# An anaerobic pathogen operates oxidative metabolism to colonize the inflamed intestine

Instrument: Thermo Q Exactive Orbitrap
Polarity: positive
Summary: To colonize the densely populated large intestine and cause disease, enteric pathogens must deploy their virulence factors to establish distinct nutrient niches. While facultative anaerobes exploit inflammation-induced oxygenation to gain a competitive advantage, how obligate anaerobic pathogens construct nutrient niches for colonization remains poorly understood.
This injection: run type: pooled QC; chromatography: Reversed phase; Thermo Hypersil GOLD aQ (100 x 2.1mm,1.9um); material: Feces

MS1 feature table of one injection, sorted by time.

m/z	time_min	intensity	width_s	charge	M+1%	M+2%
223.6344	1.41	4.9e5	9	-	-	-
340.1868	1.41	4.8e5	3	-	-	-
226.1188	1.41	4.6e5	4	-	-	-
294.1187	1.41	4.6e5	6	-	-	-
216.6322	1.41	4.6e5	5	-	-	-
403.2303	1.41	4.4e5	5	-	-	-
132.1021	1.41	4.4e5	13	-	-	-
257.1132	1.41	4.3e5	4	-	-	-
390.2431	1.41	4.3e5	5	-	-	-
373.1356	1.41	4.2e5	8	-	-	-
243.1341	1.41	4.2e5	6	-	-	-
374.1558	1.41	4.2e5	6	-	-	-
389.1669	1.41	3.8e5	15	-	-	-
389.1303	1.41	3.8e5	5	-	-	-
276.1081	1.41	3.6e5	13	-	-	-
418.1930	1.41	3.6e5	9	-	-	-
217.1186	1.42	2.5e6	7	-	-	-
235.1190	1.42	2.5e6	3	-	-	-
170.0813	1.42	2.4e6	3	-	-	-
384.1515	1.42	2.2e6	6	-	-	-
359.1562	1.42	2.1e6	4	-	-	-
283.1291	1.42	2.0e6	3	-	-	-
130.0498	1.42	1.9e6	4	-	-	-
515.2099	1.42	1.8e6	3	-	-	-
208.6347	1.42	1.6e6	3	-	-	-
300.1191	1.42	8.9e5	4	-	-	-
572.2318	1.42	7.3e5	4	-	-	-
232.1408	1.42	6.4e5	2	-	-	-
416.2618	1.42	6.2e5	4	-	-	-
114.0550	1.42	5.9e5	8	-	-	-
97.0287	1.42	5.6e5	6	-	-	-
250.1112	1.42	4.9e5	7	-	-	-
213.0871	1.42	4.7e5	12	-	-	-
404.2507	1.42	4.6e5	6	-	-	-
391.1827	1.42	4.5e5	15	-	-	-
317.1093	1.42	4.4e5	6	-	-	-
489.2667	1.42	4.3e5	4	-	-	-
262.1286	1.42	3.7e5	4	-	-	-
242.1026	1.42	3.6e5	6	-	-	-
158.0926	1.43	2.5e6	4	-	-	-
246.1452	1.43	2.4e6	7	-	-	-
238.1552	1.43	1.9e6	3	-	-	-
215.1029	1.43	1.8e6	4	-	-	-
225.1235	1.43	6.4e5	4	-	-	-
226.1077	1.43	5.8e5	3	-	-	-
188.0557	1.43	5.2e5	6	-	-	-
138.0552	1.43	4.2e5	7	-	-	-
188.1213	1.45	1.8e6	4	-	-	-
365.1819	1.45	1.7e6	3	-	-	-
346.1245	1.45	1.6e6	7	1	20	-
186.1239	1.45	1.4e6	5	-	-	-
245.1606	1.45	1.4e6	3	-	-	-
195.1291	1.45	1.3e6	3	-	-	-
156.0770	1.45	1.3e6	7	-	-	-
131.0639	1.45	1.1e6	3	-	-	-
267.1450	1.45	1.1e6	4	-	-	-
309.1669	1.45	1.0e6	4	-	-	-
375.2355	1.45	9.7e5	3	-	-	-
184.1083	1.45	7.8e5	8	-	-	-
216.0981	1.45	7.0e5	9	-	-	-
188.1272	1.45	5.5e5	4	-	-	-
428.1413	1.45	5.2e5	10	-	-	-
269.1496	1.47	2.8e6	3	-	-	-
359.2401	1.47	2.7e6	6	-	-	-
236.1130	1.47	2.2e6	6	-	-	-
291.1552	1.47	2.1e6	5	-	-	-
85.0846	1.47	1.5e6	29	-	-	-
162.0763	1.47	1.4e6	6	-	-	-
341.1456	1.47	1.3e6	6	-	-	-
231.1452	1.47	9.1e5	4	-	-	-
402.2461	1.47	8.5e5	6	-	-	-
243.6373	1.47	7.2e5	4	-	-	-
362.1557	1.47	6.7e5	4	-	-	-
84.0449	1.47	6.7e5	6	-	-	-
285.6659	1.47	5.2e5	6	-	-	-
391.7298	1.47	4.8e5	7	-	-	-
570.3244	1.47	4.1e5	4	-	-	-
99.0555	1.47	3.7e5	107	-	-	-
370.1609	1.47	3.6e5	3	-	-	-
269.1608	1.49	2.4e6	3	-	-	-
147.0442	1.49	2.3e6	3	-	-	-
289.1507	1.49	2.1e6	5	-	-	-
172.0606	1.49	1.6e6	5	-	-	-
401.1670	1.49	1.6e6	6	-	-	-
374.1195	1.49	1.5e6	5	-	-	-
212.1032	1.49	1.2e6	3	-	-	-
445.2771	1.49	9.3e5	6	-	-	-
148.0605	1.49	8.8e5	7	-	-	-
120.0808	1.49	7.2e5	5	-	-	-
325.1508	1.49	6.3e5	3	-	-	-
226.0573	1.49	6.3e5	5	-	-	-
245.6475	1.49	5.7e5	3	-	-	-
136.0619	1.51	2.3e6	7	-	-	-
230.6421	1.51	1.4e6	5	-	-	-
223.1423	1.51	1.2e6	5	-	-	-
374.2034	1.51	1.1e6	5	-	-	-
100.0759	1.51	6.5e5	6	-	-	-
216.6446	1.51	5.9e5	8	-	-	-
247.0927	1.51	5.1e5	7	-	-	-
313.1505	1.51	4.5e5	6	-	-	-
